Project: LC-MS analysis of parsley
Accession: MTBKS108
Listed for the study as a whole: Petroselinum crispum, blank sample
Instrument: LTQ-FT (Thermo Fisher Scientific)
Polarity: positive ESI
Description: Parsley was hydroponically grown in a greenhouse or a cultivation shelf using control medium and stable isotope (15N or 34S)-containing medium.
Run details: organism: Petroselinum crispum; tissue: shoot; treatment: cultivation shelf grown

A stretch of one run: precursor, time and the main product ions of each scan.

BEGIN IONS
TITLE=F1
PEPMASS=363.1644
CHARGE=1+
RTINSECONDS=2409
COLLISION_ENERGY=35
183.0402 8
200.9635 4
327.2344 3
345.2220 100
END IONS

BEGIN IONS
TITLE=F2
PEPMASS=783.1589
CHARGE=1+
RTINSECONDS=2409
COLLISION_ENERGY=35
287.0996 30
288.0775 5
329.0829 6
449.2030 2
517.1441 9
518.1851 2
535.1349 100
536.2371 24
559.3080 3
577.1711 5
747.2253 2
765.1426 7
766.2976 3
END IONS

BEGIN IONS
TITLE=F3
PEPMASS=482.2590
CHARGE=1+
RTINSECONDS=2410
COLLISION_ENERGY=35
153.1147 18
171.0616 49
257.1101 14
285.3010 13
302.2406 12
319.0790 12
320.2863 20
342.3829 18
343.0096 13
400.9674 29
415.8593 19
417.9025 10
420.7142 19
424.2373 11
424.9160 14
430.2739 38
446.2064 15
446.9778 11
463.8188 59
464.4242 100
465.2649 15
473.0701 15
END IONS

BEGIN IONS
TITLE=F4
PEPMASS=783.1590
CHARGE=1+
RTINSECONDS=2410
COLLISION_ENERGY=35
287.0923 32
329.2092 5
449.1172 2
517.2007 8
535.1478 100
559.2998 3
577.2042 5
765.1363 3
END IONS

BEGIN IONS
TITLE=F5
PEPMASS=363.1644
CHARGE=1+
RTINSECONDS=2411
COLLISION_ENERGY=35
183.0586 8
200.8573 5
327.1985 4
345.1239 100
END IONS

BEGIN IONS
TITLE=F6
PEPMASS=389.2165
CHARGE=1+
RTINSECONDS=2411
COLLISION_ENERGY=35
121.0425 4
135.0845 2
149.1290 7
163.1539 6
173.0702 6
191.0852 21
209.0596 100
226.9060 31
371.1332 4
END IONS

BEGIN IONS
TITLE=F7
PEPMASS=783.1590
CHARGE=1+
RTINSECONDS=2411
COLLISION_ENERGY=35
287.0992 36
288.1426 6
329.1594 6
395.1841 2
517.1691 10
518.1520 4
535.1489 100
536.1932 30
559.1795 4
577.1255 4
747.1956 2
765.1109 6
766.2546 4
END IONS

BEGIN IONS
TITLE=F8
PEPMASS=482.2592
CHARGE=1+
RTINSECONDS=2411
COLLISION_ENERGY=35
152.9505 11
170.8899 63
257.0098 8
285.0400 8
320.2821 16
331.2839 9
333.2411 9
358.1516 8
367.2289 13
383.2280 14
398.3731 7
418.1979 9
422.3058 10
424.7103 9
428.0444 8
430.1836 18
437.3257 11
446.3206 19
463.3055 19
464.2271 100
465.3498 29
466.2794 8
END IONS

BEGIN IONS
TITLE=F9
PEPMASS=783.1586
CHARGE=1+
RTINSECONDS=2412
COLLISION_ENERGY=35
287.1052 34
329.1758 6
517.2609 7
535.1183 100
559.3138 3
577.1799 4
765.0469 5
END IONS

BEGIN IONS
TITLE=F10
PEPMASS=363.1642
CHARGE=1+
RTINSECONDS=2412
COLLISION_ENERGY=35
183.0364 10
200.9376 5
327.2080 3
345.1092 100
END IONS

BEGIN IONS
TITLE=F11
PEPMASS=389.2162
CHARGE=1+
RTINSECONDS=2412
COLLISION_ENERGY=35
121.0530 4
149.0830 7
163.0816 8
173.1146 5
191.1345 23
209.0397 100
227.1235 25
371.0672 4
END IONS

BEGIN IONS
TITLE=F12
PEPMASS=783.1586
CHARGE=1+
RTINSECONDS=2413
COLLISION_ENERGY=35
287.0714 29
329.1786 6
449.1166 2
517.1224 8
535.1661 100
536.1831 9
559.1445 4
577.1263 6
747.2043 3
765.1484 7
END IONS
